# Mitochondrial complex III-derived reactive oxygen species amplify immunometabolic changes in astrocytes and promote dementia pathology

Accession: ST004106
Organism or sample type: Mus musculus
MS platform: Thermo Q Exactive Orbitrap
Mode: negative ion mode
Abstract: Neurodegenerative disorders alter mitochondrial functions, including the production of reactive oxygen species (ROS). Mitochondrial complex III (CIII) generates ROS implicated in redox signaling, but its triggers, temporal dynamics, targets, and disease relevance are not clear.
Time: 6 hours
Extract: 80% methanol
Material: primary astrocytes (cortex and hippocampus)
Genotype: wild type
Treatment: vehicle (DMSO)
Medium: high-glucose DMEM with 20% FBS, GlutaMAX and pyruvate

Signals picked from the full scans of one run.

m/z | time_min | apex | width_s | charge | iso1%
411.007 | 4.45 | 1.9e5 | 21 | 1 | 21
457.034 | 4.45 | 1.4e5 | 22 | 1 | 26
729.087 | 4.45 | 1.1e5 | 14 | 1 | 39
447.078 | 4.45 | 8.9e4 | 17 | 1 | 30
765.158 | 4.45 | 4.7e4 | 15 | 1 | 58
371.059 | 4.47 | 3.5e5 | 24 | 1 | 21
375.030 | 4.47 | 3.0e5 | 21 | 1 | 20
495.060 | 4.47 | 1.1e5 | 19 | 1 | 37
438.026 | 4.47 | 8.7e4 | 21 | - | -
88.264 | 4.47 | 5.1e4 | 19 | - | -
435.052 | 4.49 | 1.7e5 | 22 | - | -
517.042 | 4.49 | 8.6e4 | 22 | 1 | 39
173.118 | 4.49 | 4.5e4 | 40 | - | -
352.041 | 4.49 | 4.2e4 | 17 | - | -
599.045 | 4.49 | 3.8e4 | 18 | - | -
353.067 | 4.51 | 7.4e4 | 21 | - | -
105.019 | 4.51 | 6.2e4 | 5 | - | -
391.005 | 4.51 | 5.7e4 | 22 | - | -
473.007 | 4.51 | 3.5e4 | 21 | - | -
101.061 | 4.53 | 1.9e5 | 48 | 1 | 8
168.999 | 4.53 | 3.6e4 | 43 | - | -
436.055 | 4.55 | 3.8e4 | 19 | - | -
263.044 | 4.57 | 2.8e5 | 16 | 1 | 11
227.067 | 4.57 | 2.1e5 | 20 | - | -
290.063 | 4.57 | 7.5e4 | 17 | - | -
168.836 | 4.57 | 3.8e4 | 108 | - | -
172.830 | 4.57 | 3.4e4 | 51 | - | -
287.088 | 4.60 | 1.0e5 | 17 | 1 | 11
170.833 | 4.62 | 6.4e4 | 105 | - | -
105.019 | 4.64 | 6.3e4 | 9 | - | -
114.936 | 4.66 | 4.1e4 | 141 | - | -
158.082 | 4.84 | 2.5e5 | 20 | 1 | 9
201.016 | 4.84 | 3.3e4 | 85 | - | -
241.018 | 4.88 | 6.2e4 | 161 | - | -
464.301 | 4.88 | 4.3e4 | 30 | 1 | 32
220.065 | 4.90 | 4.3e4 | 19 | - | -
118.969 | 4.95 | 9.3e4 | 124 | - | -
323.021 | 4.95 | 4.6e4 | 80 | - | -
128.018 | 4.95 | 4.1e4 | 20 | - | -
181.009 | 4.97 | 1.6e5 | 255 | - | -
